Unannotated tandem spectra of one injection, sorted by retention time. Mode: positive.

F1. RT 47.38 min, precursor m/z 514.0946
147.113 [100%]; 367.988 [49%]; 324.003 [34%]; 369.001 [25%]; 133.086 [15%]; 130.085 [14%]; 236.023 [12%]; 514.097 [11%]; 280.008 [10%]; 129.099 [10%]; 360.269 [9%]; 264.981 [7%]; 224.024 [7%]; 207.985 [6%]

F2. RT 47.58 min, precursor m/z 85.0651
57.053 [100%]; 56.051 [89%]; 68.057 [12%]; 67.055 [9%]; 70.060 [6%]; 55.053 [6%]; 41.039 [5%]; 58.074 [5%]; 42.035 [4%]; 43.041 [4%]; 40.026 [4%]; 42.042 [4%]; 69.054 [3%]

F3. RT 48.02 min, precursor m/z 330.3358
330.339 [100%]; 88.073 [16%]; 70.064 [13%]; 177.059 [7%]; 43.053 [4%]; 100.075 [3%]; 312.327 [3%]; 253.208 [2%]; 88.113 [1%]; 70.104 [1%]

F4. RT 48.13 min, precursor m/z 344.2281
45.034 [100%]; 45.045 [95%]; 133.085 [90%]; 89.058 [88%]; 241.237 [39%]; 198.026 [37%]; 60.062 [29%]; 327.015 [26%]; 59.061 [25%]; 166.039 [24%]; 112.097 [20%]; 193.160 [20%]; 184.011 [16%]; 317.013 [14%]

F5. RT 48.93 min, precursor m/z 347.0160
113.106 [100%]; 197.037 [74%]; 303.023 [47%]; 114.110 [41%]; 187.051 [37%]; 169.006 [35%]; 285.017 [31%]; 200.971 [28%]; 195.020 [23%]; 215.050 [22%]; 121.100 [21%]; 330.279 [21%]; 259.038 [19%]; 241.023 [18%]

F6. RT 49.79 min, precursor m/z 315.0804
315.083 [100%]; 257.077 [14%]; 182.041 [13%]; 272.041 [11%]; 273.147 [10%]; 239.064 [9%]; 137.103 [8%]; 168.022 [7%]; 58.066 [4%]; 258.062 [2%]; 295.090 [2%]; 298.193 [2%]; 173.063 [1%]; 225.089 [1%]

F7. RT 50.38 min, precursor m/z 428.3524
59.061 [100%]; 45.045 [89%]; 303.243 [44%]; 385.246 [31%]; 46.066 [30%]; 336.318 [16%]; 341.016 [16%]; 235.279 [15%]; 309.282 [9%]; 382.864 [5%]; 410.862 [5%]

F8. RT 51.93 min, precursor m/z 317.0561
317.059 [100%]; 271.052 [83%]; 213.044 [40%]; 272.053 [13%]; 212.053 [13%]; 299.045 [12%]; 137.057 [9%]; 106.085 [5%]; 171.030 [5%]; 289.064 [4%]; 149.130 [4%]; 187.151 [3%]; 123.077 [3%]; 127.041 [2%]

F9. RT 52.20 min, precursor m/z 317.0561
317.055 [100%]; 271.050 [83%]; 213.046 [17%]; 243.057 [16%]; 299.044 [14%]; 106.085 [13%]; 71.048 [9%]; 227.058 [7%]; 123.077 [7%]; 258.064 [6%]; 169.057 [5%]; 300.181 [4%]; 230.074 [3%]; 255.060 [2%]

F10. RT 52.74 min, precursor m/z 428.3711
59.061 [100%]; 145.083 [75%]; 259.987 [61%]; 270.941 [49%]; 196.106 [41%]; 381.975 [36%]; 73.061 [22%]; 147.115 [21%]; 270.091 [20%]; 428.374 [20%]; 367.332 [15%]; 261.178 [13%]; 311.286 [7%]; 260.033 [5%]

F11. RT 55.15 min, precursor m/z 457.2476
67.054 [100%]; 84.057 [88%]; 87.043 [72%]; 195.100 [61%]; 199.151 [57%]; 284.256 [53%]; 439.806 [50%]; 111.041 [34%]; 83.082 [31%]; 124.083 [22%]; 45.045 [14%]; 393.854 [12%]; 67.077 [10%]; 67.089 [6%]

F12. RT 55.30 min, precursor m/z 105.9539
58.065 [100%]; 77.039 [29%]; 79.051 [16%]

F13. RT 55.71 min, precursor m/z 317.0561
317.056 [100%]; 271.048 [100%]; 213.045 [51%]; 88.076 [34%]; 111.041 [32%]; 59.061 [27%]; 57.034 [23%]; 227.058 [21%]; 45.045 [21%]; 178.105 [12%]; 237.890 [12%]; 69.068 [12%]; 243.053 [7%]; 216.060 [7%]

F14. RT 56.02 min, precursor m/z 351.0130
263.033 [100%]; 217.026 [82%]; 351.015 [41%]; 307.023 [31%]; 248.008 [28%]; 173.037 [25%]; 187.016 [22%]; 171.025 [19%]; 175.998 [18%]; 71.087 [18%]; 133.085 [17%]; 45.043 [16%]; 261.022 [14%]; 235.033 [13%]

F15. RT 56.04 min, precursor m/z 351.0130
217.028 [100%]; 263.034 [30%]; 173.038 [27%]; 45.044 [26%]; 219.044 [25%]; 307.021 [22%]; 351.014 [18%]; 191.962 [16%]; 175.996 [16%]; 89.057 [13%]; 233.027 [9%]; 261.016 [9%]; 261.038 [9%]; 188.992 [8%]

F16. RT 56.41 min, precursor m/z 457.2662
45.045 [100%]; 137.057 [44%]; 89.059 [34%]; 329.001 [21%]; 415.812 [20%]; 327.985 [17%]; 394.312 [14%]; 326.954 [13%]; 211.094 [9%]; 370.984 [9%]; 393.147 [7%]; 367.948 [7%]; 386.028 [5%]; 393.167 [4%]

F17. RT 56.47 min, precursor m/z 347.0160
112.101 [100%]; 169.036 [93%]; 303.023 [89%]; 113.105 [79%]; 285.018 [62%]; 58.066 [53%]; 121.100 [48%]; 273.236 [46%]; 100.094 [43%]; 155.023 [42%]; 185.040 [41%]; 329.008 [40%]; 187.056 [40%]; 202.972 [30%]

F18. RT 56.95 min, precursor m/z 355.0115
355.012 [100%]; 247.092 [43%]; 309.005 [35%]; 143.081 [28%]; 123.081 [26%]; 302.289 [25%]; 265.019 [25%]; 294.993 [25%]; 45.045 [24%]; 56.050 [21%]; 318.988 [19%]; 98.083 [19%]; 201.088 [18%]; 311.224 [13%]

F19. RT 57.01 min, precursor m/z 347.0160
45.045 [100%]; 187.054 [96%]; 113.106 [84%]; 215.051 [60%]; 259.038 [56%]; 57.069 [52%]; 303.026 [50%]; 298.207 [43%]; 255.116 [39%]; 347.015 [32%]; 168.032 [30%]; 45.032 [28%]; 128.019 [27%]; 197.036 [26%]

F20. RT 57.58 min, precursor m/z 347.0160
187.052 [100%]; 259.035 [93%]; 303.032 [92%]; 169.037 [85%]; 285.019 [72%]; 215.045 [58%]; 113.104 [52%]; 347.019 [51%]; 197.037 [47%]; 138.999 [42%]; 123.975 [38%]; 209.092 [30%]; 141.006 [29%]; 195.015 [23%]

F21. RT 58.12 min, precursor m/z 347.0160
187.052 [100%]; 113.106 [90%]; 215.048 [87%]; 197.038 [83%]; 303.023 [54%]; 45.044 [43%]; 169.040 [42%]; 257.017 [37%]; 115.978 [34%]; 259.038 [31%]; 133.065 [28%]; 196.025 [25%]; 285.022 [23%]; 112.098 [23%]

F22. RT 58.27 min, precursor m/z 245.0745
245.077 [100%]; 185.057 [15%]; 132.068 [12%]; 56.049 [9%]; 113.072 [7%]; 186.053 [7%]; 217.136 [6%]; 129.069 [6%]; 76.045 [4%]; 84.087 [4%]; 121.099 [3%]; 159.075 [2%]; 146.042 [2%]; 130.052 [2%]

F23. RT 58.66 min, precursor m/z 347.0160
303.025 [100%]; 113.106 [99%]; 215.047 [78%]; 285.014 [50%]; 187.051 [44%]; 213.023 [42%]; 141.010 [34%]; 153.011 [32%]; 60.045 [30%]; 259.031 [29%]; 97.063 [29%]; 43.054 [25%]; 197.034 [23%]; 195.024 [22%]

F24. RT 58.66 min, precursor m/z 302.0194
112.100 [100%]; 168.034 [29%]; 71.085 [25%]; 243.006 [25%]; 172.114 [24%]; 170.981 [23%]; 171.025 [23%]; 199.014 [22%]; 110.976 [21%]; 137.130 [21%]; 230.035 [21%]; 166.019 [18%]; 168.147 [17%]; 186.005 [15%]

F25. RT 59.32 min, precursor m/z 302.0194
112.100 [100%]; 70.067 [56%]; 183.993 [54%]; 212.021 [47%]; 111.088 [45%]; 99.091 [38%]; 199.014 [37%]; 258.014 [31%]; 168.031 [30%]; 88.076 [24%]; 266.131 [23%]; 228.020 [23%]; 156.978 [18%]; 156.999 [15%]

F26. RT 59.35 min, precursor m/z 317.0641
271.049 [100%]; 213.047 [29%]; 258.076 [11%]; 259.076 [10%]; 227.060 [9%]; 169.066 [8%]; 169.054 [8%]; 255.063 [7%]; 272.056 [7%]; 88.076 [7%]; 115.124 [7%]; 214.050 [6%]; 184.033 [6%]; 299.042 [5%]

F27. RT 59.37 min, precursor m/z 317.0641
271.050 [100%]; 213.044 [55%]; 184.046 [22%]; 299.047 [19%]; 45.045 [13%]; 243.057 [11%]; 255.051 [10%]; 169.054 [9%]; 182.036 [8%]; 138.106 [7%]; 43.018 [5%]; 273.088 [5%]; 209.050 [4%]; 256.265 [4%]

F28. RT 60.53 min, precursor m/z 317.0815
317.084 [100%]; 271.047 [50%]; 213.045 [29%]; 169.066 [14%]; 45.045 [13%]; 243.055 [13%]; 259.075 [13%]; 184.043 [12%]; 213.075 [10%]; 299.044 [9%]; 161.108 [8%]; 299.073 [8%]; 244.156 [6%]; 211.084 [6%]

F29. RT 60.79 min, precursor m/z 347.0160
187.055 [100%]; 113.107 [71%]; 303.028 [38%]; 285.017 [38%]; 169.040 [32%]; 197.040 [28%]; 215.047 [25%]; 259.038 [21%]; 199.013 [20%]; 241.028 [18%]; 45.044 [16%]; 347.017 [15%]; 45.034 [15%]; 195.020 [14%]

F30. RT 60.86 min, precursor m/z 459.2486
45.045 [100%]; 119.087 [26%]; 256.122 [14%]; 441.285 [11%]; 133.084 [10%]; 192.102 [10%]; 372.933 [8%]; 459.244 [8%]; 69.069 [7%]; 249.260 [6%]; 397.301 [5%]; 273.954 [4%]; 121.052 [4%]; 390.984 [3%]

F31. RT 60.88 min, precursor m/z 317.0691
271.050 [100%]; 213.045 [71%]; 227.066 [64%]; 299.042 [44%]; 157.027 [43%]; 192.176 [34%]; 45.033 [29%]; 137.105 [27%]; 113.029 [25%]; 255.048 [22%]; 201.051 [22%]; 87.043 [17%]; 258.069 [16%]; 184.170 [16%]

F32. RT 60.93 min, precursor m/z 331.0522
45.044 [100%]; 255.116 [48%]; 150.053 [43%]; 100.987 [39%]; 183.064 [34%]; 312.325 [32%]; 123.978 [28%]; 98.983 [22%]; 123.112 [13%]; 286.992 [13%]; 284.971 [9%]; 157.105 [8%]; 271.203 [6%]; 183.087 [5%]

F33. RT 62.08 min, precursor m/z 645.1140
353.025 [100%]; 645.111 [43%]; 459.274 [10%]; 113.069 [9%]; 354.031 [9%]; 71.084 [9%]; 89.059 [7%]; 460.667 [4%]; 221.142 [4%]; 601.491 [3%]; 293.095 [3%]; 323.254 [2%]

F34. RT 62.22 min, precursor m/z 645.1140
353.024 [100%]; 645.113 [41%]; 354.030 [10%]; 177.114 [9%]; 293.099 [3%]; 353.335 [3%]; 309.036 [3%]; 571.583 [2%]; 459.279 [2%]; 72.080 [2%]

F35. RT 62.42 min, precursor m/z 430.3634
45.045 [100%]; 89.061 [42%]; 185.153 [39%]; 87.043 [38%]; 59.060 [30%]; 45.034 [27%]; 386.179 [22%]; 361.170 [18%]; 97.066 [15%]; 344.171 [13%]; 384.949 [11%]; 311.293 [8%]; 332.039 [8%]; 89.086 [5%]

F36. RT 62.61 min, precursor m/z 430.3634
45.046 [100%]; 369.223 [16%]; 331.041 [14%]; 183.140 [11%]; 413.053 [8%]; 384.962 [7%]; 275.131 [6%]; 58.051 [6%]; 137.129 [4%]; 221.219 [4%]; 166.044 [4%]; 383.954 [3%]; 269.048 [3%]; 413.255 [3%]

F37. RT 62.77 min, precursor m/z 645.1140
353.027 [100%]; 645.110 [41%]; 354.024 [9%]; 265.037 [5%]; 86.097 [5%]; 134.089 [4%]; 627.088 [3%]; 419.884 [3%]; 331.153 [2%]

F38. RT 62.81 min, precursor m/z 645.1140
353.027 [100%]; 645.112 [49%]; 354.029 [16%]; 292.992 [6%]; 525.094 [5%]; 315.076 [4%]; 369.204 [3%]; 119.084 [3%]; 441.974 [2%]

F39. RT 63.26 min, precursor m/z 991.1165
991.118 [100%]; 699.028 [35%]; 845.072 [29%]; 293.100 [25%]; 845.570 [13%]; 294.102 [7%]; 842.762 [5%]; 700.034 [4%]; 846.068 [3%]; 699.956 [3%]; 392.209 [3%]; 846.562 [2%]; 699.866 [1%]; 293.013 [1%]

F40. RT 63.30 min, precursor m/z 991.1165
991.113 [100%]; 699.027 [48%]; 293.098 [41%]; 845.075 [13%]; 779.737 [6%]; 893.053 [5%]; 846.074 [4%]; 845.557 [3%]; 700.059 [3%]; 294.096 [2%]; 293.747 [2%]

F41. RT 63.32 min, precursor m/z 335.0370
255.025 [100%]; 211.038 [91%]; 273.037 [76%]; 167.047 [72%]; 229.046 [68%]; 185.057 [47%]; 291.049 [46%]; 247.053 [38%]; 113.981 [23%]; 175.075 [19%]; 85.989 [17%]; 204.073 [17%]; 130.015 [17%]; 173.009 [16%]

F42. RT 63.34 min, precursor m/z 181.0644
81.995 [100%]; 56.965 [59%]; 55.055 [48%]; 124.007 [47%]; 123.021 [46%]; 120.981 [32%]; 163.130 [30%]; 109.075 [30%]; 96.996 [30%]; 105.993 [28%]; 84.994 [23%]; 95.949 [20%]; 151.017 [19%]; 161.035 [19%]

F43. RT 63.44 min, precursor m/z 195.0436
45.034 [100%]; 81.998 [100%]; 111.092 [95%]; 105.996 [45%]; 108.011 [42%]; 165.087 [33%]; 56.965 [26%]; 81.002 [23%]; 147.018 [21%]; 136.030 [20%]; 123.016 [20%]; 68.964 [15%]; 98.976 [12%]; 151.052 [10%]

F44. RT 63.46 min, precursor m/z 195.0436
111.093 [100%]; 45.034 [84%]; 81.071 [56%]; 109.064 [53%]; 167.083 [50%]; 147.022 [49%]; 146.013 [48%]; 117.997 [46%]; 126.020 [41%]; 97.991 [36%]; 84.960 [32%]; 135.000 [28%]; 119.083 [27%]; 81.994 [24%]

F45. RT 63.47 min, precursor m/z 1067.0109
1067.010 [100%]; 321.006 [12%]; 293.095 [7%]; 160.062 [5%]; 760.845 [4%]; 1009.227 [4%]; 333.685 [4%]; 332.046 [3%]; 920.948 [2%]; 1003.436 [2%]; 294.096 [2%]; 312.091 [1%]; 972.426 [1%]; 294.120 [1%]

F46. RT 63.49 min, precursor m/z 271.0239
56.965 [100%]; 165.034 [94%]; 140.001 [60%]; 137.037 [30%]; 125.986 [29%]; 168.962 [28%]; 158.011 [26%]; 165.088 [26%]; 128.000 [25%]; 151.965 [21%]; 96.012 [18%]; 167.014 [15%]; 109.992 [13%]; 213.857 [12%]

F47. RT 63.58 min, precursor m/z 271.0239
165.034 [100%]; 140.005 [56%]; 137.037 [50%]; 96.012 [47%]; 56.964 [46%]; 165.088 [44%]; 183.041 [35%]; 213.049 [24%]; 143.998 [24%]; 209.020 [22%]; 98.976 [21%]; 189.111 [19%]; 84.960 [19%]; 148.999 [18%]

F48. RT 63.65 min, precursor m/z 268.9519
203.974 [100%]; 84.960 [85%]; 207.044 [30%]; 181.063 [23%]; 138.022 [21%]; 109.991 [15%]; 163.056 [14%]; 126.024 [12%]; 151.053 [11%]; 153.031 [10%]; 81.995 [9%]; 125.985 [8%]; 137.037 [8%]; 205.027 [8%]

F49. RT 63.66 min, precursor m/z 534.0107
534.011 [100%]; 452.946 [11%]; 387.968 [6%]; 160.060 [3%]; 467.486 [3%]; 139.039 [3%]; 474.012 [2%]; 272.169 [2%]; 431.472 [2%]; 214.952 [2%]; 46.064 [1%]; 179.110 [1%]; 69.069 [1%]; 505.013 [1%]

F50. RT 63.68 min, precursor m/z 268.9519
203.973 [100%]; 84.960 [94%]; 181.064 [64%]; 207.044 [48%]; 124.008 [29%]; 109.991 [28%]; 151.054 [24%]; 126.023 [22%]; 96.996 [21%]; 138.021 [19%]; 125.985 [16%]; 173.961 [14%]; 186.922 [14%]; 153.964 [14%]

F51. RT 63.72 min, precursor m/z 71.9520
71.952 [100%]; 55.957 [13%]; 44.050 [7%]; 43.042 [2%]; 70.064 [2%]; 41.112 [1%]

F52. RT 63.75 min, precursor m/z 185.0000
71.068 [100%]; 126.029 [86%]; 123.119 [65%]; 83.086 [45%]

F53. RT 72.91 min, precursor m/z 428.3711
45.044 [100%]; 59.060 [73%]; 237.143 [18%]; 257.017 [18%]; 375.295 [12%]; 267.112 [11%]; 282.906 [11%]; 393.294 [10%]; 325.219 [8%]; 183.038 [5%]; 59.081 [4%]; 269.139 [4%]; 45.072 [3%]

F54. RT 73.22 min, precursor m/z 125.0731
84.044 [100%]; 42.033 [63%]; 83.058 [63%]; 125.074 [43%]; 69.044 [12%]; 55.019 [6%]; 85.014 [5%]; 108.078 [3%]

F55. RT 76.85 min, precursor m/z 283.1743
45.034 [100%]; 89.060 [21%]; 109.100 [14%]; 237.905 [8%]; 81.063 [7%]; 239.031 [4%]; 177.094 [4%]; 133.079 [3%]; 45.060 [3%]

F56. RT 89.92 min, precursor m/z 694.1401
694.143 [100%]; 420.958 [14%]; 443.961 [11%]; 500.771 [6%]

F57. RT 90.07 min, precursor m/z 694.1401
694.138 [100%]; 198.147 [22%]; 603.644 [14%]; 648.815 [12%]; 645.472 [9%]; 230.241 [9%]; 609.748 [6%]; 581.446 [6%]; 198.193 [2%]; 664.148 [1%]

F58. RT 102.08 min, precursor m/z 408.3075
81.018 [100%]; 250.177 [50%]; 94.027 [21%]; 221.174 [19%]; 266.171 [16%]; 195.120 [14%]; 108.041 [14%]; 164.105 [10%]; 122.058 [9%]; 220.167 [9%]; 178.119 [8%]; 137.082 [7%]; 192.134 [7%]; 222.180 [6%]

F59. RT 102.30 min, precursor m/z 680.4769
663.453 [100%]; 664.454 [24%]; 607.389 [16%]; 551.330 [14%]; 45.046 [11%]; 608.400 [9%]; 327.083 [4%]; 663.237 [3%]; 57.070 [3%]; 624.382 [3%]; 197.080 [3%]; 607.269 [3%]; 342.342 [2%]; 163.072 [2%]

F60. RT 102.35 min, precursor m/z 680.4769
663.451 [100%]; 607.390 [39%]; 664.459 [24%]; 45.045 [18%]; 551.327 [9%]; 89.058 [6%]; 608.387 [5%]; 57.070 [4%]; 354.340 [4%]; 100.108 [4%]; 380.329 [4%]; 495.274 [3%]; 552.326 [3%]; 119.084 [2%]

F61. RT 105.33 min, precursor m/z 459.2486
45.045 [100%]; 119.084 [35%]; 59.059 [15%]; 100.109 [14%]; 197.077 [12%]; 399.230 [11%]; 64.976 [10%]; 74.096 [9%]; 403.200 [8%]; 253.088 [7%]; 183.063 [7%]; 46.064 [6%]; 385.183 [6%]; 93.068 [5%]

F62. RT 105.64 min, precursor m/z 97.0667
43.019 [100%]; 41.039 [63%]; 70.030 [19%]; 54.047 [17%]; 69.880 [8%]; 69.043 [8%]; 56.050 [6%]; 69.894 [4%]; 43.047 [3%]

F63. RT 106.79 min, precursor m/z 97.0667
43.018 [100%]; 56.050 [66%]; 55.054 [52%]; 41.038 [47%]; 69.069 [35%]; 97.063 [32%]

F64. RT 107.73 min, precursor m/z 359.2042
177.088 [100%]; 207.098 [29%]; 287.108 [11%]; 45.044 [11%]; 59.059 [10%]; 125.018 [10%]; 178.097 [9%]; 157.084 [9%]; 208.102 [8%]; 253.137 [8%]; 116.070 [8%]; 43.019 [7%]; 97.066 [7%]; 314.031 [7%]

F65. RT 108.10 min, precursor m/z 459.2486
45.045 [100%]; 119.087 [17%]; 97.100 [16%]; 185.153 [13%]; 87.043 [8%]; 387.113 [8%]; 74.094 [6%]; 123.080 [6%]; 166.128 [5%]; 294.213 [5%]; 459.253 [4%]; 89.056 [4%]; 69.031 [4%]; 107.085 [3%]

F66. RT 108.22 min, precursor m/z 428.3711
45.045 [100%]; 59.060 [42%]; 68.994 [30%]; 250.149 [23%]; 393.314 [19%]; 101.046 [19%]; 306.072 [17%]; 223.130 [17%]; 100.110 [15%]; 309.274 [15%]; 366.300 [14%]; 312.131 [11%]; 303.265 [11%]; 277.209 [6%]

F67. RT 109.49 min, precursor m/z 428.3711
45.045 [100%]; 59.061 [61%]; 428.375 [26%]; 355.344 [19%]; 100.114 [14%]; 344.102 [14%]; 233.152 [14%]; 141.092 [13%]; 361.311 [12%]; 425.469 [11%]; 211.786 [10%]; 151.076 [9%]; 107.082 [6%]; 139.118 [6%]

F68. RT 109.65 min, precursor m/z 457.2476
146.097 [100%]; 210.184 [82%]; 107.966 [76%]; 119.084 [62%]; 197.074 [60%]; 115.077 [50%]; 241.065 [49%]; 45.044 [45%]; 288.285 [42%]; 269.128 [39%]; 440.203 [38%]; 251.143 [35%]; 141.159 [30%]; 59.058 [12%]

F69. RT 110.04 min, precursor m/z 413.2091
45.044 [100%]; 209.077 [58%]; 395.350 [37%]; 85.066 [37%]; 115.075 [36%]; 47.073 [35%]; 71.084 [32%]; 59.061 [29%]; 57.069 [22%]; 95.087 [18%]; 395.291 [15%]; 149.130 [11%]; 271.146 [10%]; 398.258 [9%]

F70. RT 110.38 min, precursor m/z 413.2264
111.042 [100%]; 181.079 [85%]; 100.114 [79%]; 115.076 [65%]; 59.060 [42%]; 45.045 [37%]; 133.080 [36%]; 310.306 [30%]; 396.305 [24%]; 297.149 [13%]; 111.081 [7%]; 138.133 [4%]; 59.088 [2%]

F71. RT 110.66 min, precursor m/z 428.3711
59.060 [100%]; 45.045 [83%]; 212.160 [51%]; 370.194 [48%]; 135.110 [24%]; 125.092 [24%]; 354.196 [20%]; 95.083 [19%]

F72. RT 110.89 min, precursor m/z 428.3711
59.060 [100%]; 124.049 [16%]; 97.064 [16%]; 45.045 [15%]; 60.062 [11%]; 293.106 [10%]; 296.150 [10%]; 69.068 [7%]; 107.052 [3%]; 325.072 [3%]

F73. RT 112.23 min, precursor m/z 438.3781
239.148 [100%]; 133.085 [96%]; 89.061 [75%]; 45.044 [37%]; 59.062 [22%]; 85.027 [19%]; 45.033 [19%]; 360.286 [16%]; 134.089 [11%]; 421.349 [10%]; 394.382 [10%]; 371.163 [8%]; 239.748 [7%]; 123.077 [6%]

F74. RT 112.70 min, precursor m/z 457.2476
45.043 [100%]; 137.053 [82%]; 89.058 [60%]; 100.107 [57%]; 119.088 [48%]; 59.059 [44%]; 255.124 [41%]; 44.049 [30%]; 133.080 [30%]; 315.985 [20%]; 327.130 [17%]; 439.367 [15%]; 137.097 [5%]; 293.119 [3%]

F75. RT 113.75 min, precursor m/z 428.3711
59.061 [100%]; 45.045 [50%]; 43.019 [16%]; 42.033 [9%]; 219.170 [9%]; 367.064 [5%]; 121.098 [4%]; 158.153 [4%]; 177.108 [4%]; 292.152 [3%]; 260.902 [3%]

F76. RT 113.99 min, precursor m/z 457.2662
45.046 [100%]; 133.062 [58%]; 59.059 [58%]; 74.096 [51%]; 137.095 [34%]; 133.087 [34%]; 119.083 [26%]; 100.113 [24%]; 221.168 [19%]; 197.082 [18%]; 229.230 [13%]

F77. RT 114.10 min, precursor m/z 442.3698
97.066 [100%]; 120.090 [79%]; 133.085 [71%]; 95.045 [42%]; 45.045 [38%]; 424.273 [37%]; 366.111 [28%]; 442.376 [25%]; 327.197 [20%]; 381.214 [15%]; 59.061 [14%]; 180.054 [12%]; 425.292 [12%]; 238.216 [10%]

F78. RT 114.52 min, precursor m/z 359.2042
177.089 [100%]; 45.044 [37%]; 207.099 [30%]; 45.034 [19%]; 290.181 [11%]; 253.133 [7%]; 207.069 [5%]; 254.139 [5%]; 177.196 [3%]; 271.111 [3%]; 59.059 [3%]

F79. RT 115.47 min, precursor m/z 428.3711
59.061 [100%]; 45.045 [45%]; 428.371 [13%]; 267.118 [10%]; 210.146 [10%]; 130.157 [7%]; 250.181 [7%]; 60.062 [5%]; 249.182 [5%]; 111.118 [5%]; 385.240 [4%]; 142.123 [3%]; 384.011 [2%]

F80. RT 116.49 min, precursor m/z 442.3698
59.059 [100%]; 46.064 [52%]; 45.044 [48%]; 369.134 [31%]; 215.173 [28%]; 398.259 [27%]; 287.086 [21%]; 112.893 [15%]; 347.125 [15%]; 123.081 [15%]; 139.116 [13%]; 178.225 [13%]; 59.048 [13%]; 57.068 [10%]

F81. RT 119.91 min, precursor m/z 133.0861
45.034 [100%]; 86.097 [13%]; 105.066 [11%]

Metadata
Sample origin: Homo sapiens
Mass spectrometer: 6545 Q-TOF LC/MS
This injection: dose: 10 uL injection
Data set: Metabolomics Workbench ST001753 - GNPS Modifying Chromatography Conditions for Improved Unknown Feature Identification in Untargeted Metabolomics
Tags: GNPS
Accession: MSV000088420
